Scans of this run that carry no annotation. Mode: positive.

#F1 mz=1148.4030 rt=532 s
strong (>30%): 204.086 358.113 366.139 418.134 783.267
medium (5-30%): 138.055 168.065 186.075 205.090 298.092 316.101 359.115 367.141 376.126 419.136 562.177 569.222 580.186 784.271 1148.397
weak (<5%): 238.069 731.271

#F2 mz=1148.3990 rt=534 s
strong (>30%): 204.086 358.113 366.139 418.134
medium (5-30%): 138.054 168.065 186.076 205.090 264.269 298.091 316.103 359.115 367.142 376.123 419.136 492.479 569.220 580.190 741.258 783.269 784.273
weak (<5%): 179.033

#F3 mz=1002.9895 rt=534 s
strong (>30%): 204.086 264.268 358.112 366.141 418.134 492.479 856.575 857.582
medium (5-30%): 138.056 168.065 186.076 265.271 282.279 298.094 316.102 359.115 474.468 493.483 753.266 783.261 858.584 993.993

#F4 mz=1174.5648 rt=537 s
strong (>30%): 168.065 204.086 358.112 366.139
medium (5-30%): 138.055 186.075 264.267 359.115 367.142 418.134 474.468 492.478 493.481 562.180 654.534 731.274 783.267 784.271 816.586 1148.395
weak (<5%): 179.034 528.192

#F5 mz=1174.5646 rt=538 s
strong (>30%): 204.086 358.113 366.140
medium (5-30%): 138.055 168.065 186.075 264.269 359.115 367.142 376.124 418.133 492.478 493.482 731.270 783.266 784.274 816.582 1148.398
weak (<5%): 316.100 562.175 569.219 654.529

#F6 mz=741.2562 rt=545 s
strong (>30%): 138.055 316.102 376.122 603.533
medium (5-30%): 144.068 151.039 168.064 179.033 182.043 184.072 186.074 197.046 204.086 238.071 274.090 298.092 317.108 358.112 366.140 377.124 604.536
weak (<5%): 306.280

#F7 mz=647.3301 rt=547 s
strong (>30%): 138.054 168.065 179.035 204.086 264.269 316.104
medium (5-30%): 126.055 139.056 144.063 169.067 178.048 186.077 196.061 197.044 256.082 265.271 282.281 317.106 366.139 376.121 492.478 493.481

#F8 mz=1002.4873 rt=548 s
strong (>30%): 204.087 264.268 358.112 366.139 418.133 783.268 856.578
medium (5-30%): 138.054 168.065 179.034 186.077 265.272 316.102 340.101 359.116 419.135 422.056 492.476 493.480 562.179 784.264 857.581

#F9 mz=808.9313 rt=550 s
strong (>30%): 184.073 264.268 358.113
medium (5-30%): 138.054 168.065 179.035 182.045 186.076 204.085 238.070 265.271 282.279 298.093 316.101 359.117 366.140 418.135 474.466 492.479 493.482
weak (<5%): 376.124 654.526

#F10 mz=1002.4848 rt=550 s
strong (>30%): 204.087 264.268 358.112 366.139 418.135 492.475 856.574
medium (5-30%): 138.054 168.065 179.034 186.075 265.271 298.089 316.101 359.117 493.480 506.495 562.175 783.268 784.268 857.577 858.583

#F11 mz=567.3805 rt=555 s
strong (>30%): 567.381
medium (5-30%): 264.268 282.279 310.313 549.370
weak (<5%): 121.030 181.053

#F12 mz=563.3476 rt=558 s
strong (>30%): 264.268
medium (5-30%): 121.029 167.034 197.045 252.268 265.272 274.092 282.279 292.102 492.478 493.482
weak (<5%): 151.038 166.050 179.034 196.060 214.072 215.055 232.081 256.081 275.095 283.282 474.467

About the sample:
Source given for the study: food metagenome
MS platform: maXis
Extract: ethanol-water (19:1)
Method: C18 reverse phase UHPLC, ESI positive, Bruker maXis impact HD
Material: Herring_raw
Setting: solid material, frozen
Data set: GFOP - Food - Beverage - Data set 1
